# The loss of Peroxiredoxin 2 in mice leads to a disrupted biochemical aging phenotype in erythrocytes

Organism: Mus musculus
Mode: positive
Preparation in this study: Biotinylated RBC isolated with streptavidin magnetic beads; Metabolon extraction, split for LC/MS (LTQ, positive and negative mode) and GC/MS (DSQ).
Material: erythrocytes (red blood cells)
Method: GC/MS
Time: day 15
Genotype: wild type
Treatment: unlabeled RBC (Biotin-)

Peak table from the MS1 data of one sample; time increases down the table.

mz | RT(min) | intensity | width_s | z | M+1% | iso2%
269.2 | 14.72 | 7.7e4 | 3 | - | - | -
317.3 | 14.72 | 7.5e4 | 2 | - | - | -
323.1 | 14.72 | 7.1e4 | 3 | - | - | -
256.9 | 14.72 | 6.1e4 | 3 | - | - | -
141.9 | 14.73 | 2.8e5 | 2 | - | - | -
311.3 | 14.73 | 2.7e5 | 1 | - | - | -
283.5 | 14.73 | 2.6e5 | 2 | - | - | -
194.2 | 14.73 | 2.6e5 | 2 | - | - | -
211.2 | 14.73 | 2.5e5 | 1 | - | - | -
287.4 | 14.73 | 2.5e5 | 1 | - | - | -
313.2 | 14.73 | 2.3e5 | 1 | - | - | -
300.3 | 14.73 | 2.2e5 | 2 | - | - | -
90.1 | 14.73 | 2.2e5 | 1 | - | - | -
170.2 | 14.73 | 2.2e5 | 2 | - | - | -
230.3 | 14.73 | 2.2e5 | 1 | - | - | -
253.2 | 14.73 | 2.2e5 | 1 | - | - | -
114.2 | 14.73 | 2.1e5 | 2 | - | - | -
339.6 | 14.73 | 2.1e5 | 1 | - | - | -
457.6 | 14.73 | 2.0e5 | 1 | - | - | -
243.2 | 14.73 | 1.9e5 | 1 | - | - | -
430.1 | 14.73 | 1.7e5 | 2 | - | - | -
239.2 | 14.73 | 1.7e5 | 1 | - | - | -
285.3 | 14.73 | 1.6e5 | 2 | - | - | -
315.2 | 14.73 | 1.6e5 | 1 | - | - | -
297.3 | 14.73 | 1.5e5 | 2 | - | - | -
271.3 | 14.73 | 1.4e5 | 1 | - | - | -
455.7 | 14.73 | 1.4e5 | 1 | - | - | -
210.2 | 14.73 | 1.4e5 | 2 | - | - | -
272.6 | 14.73 | 1.3e5 | 2 | - | - | -
364.0 | 14.73 | 1.3e5 | 2 | - | - | -
251.1 | 14.73 | 1.3e5 | 3 | - | - | -
240.3 | 14.73 | 1.3e5 | 2 | - | - | -
288.3 | 14.73 | 1.2e5 | 2 | - | - | -
430.9 | 14.73 | 1.2e5 | 1 | - | - | -
442.2 | 14.73 | 1.2e5 | 1 | - | - | -
286.3 | 14.73 | 1.2e5 | 1 | - | - | -
351.3 | 14.73 | 1.1e5 | 3 | - | - | -
454.7 | 14.73 | 1.1e5 | 2 | - | - | -
226.1 | 14.73 | 1.1e5 | 1 | - | - | -
322.5 | 14.73 | 1.1e5 | 1 | - | - | -
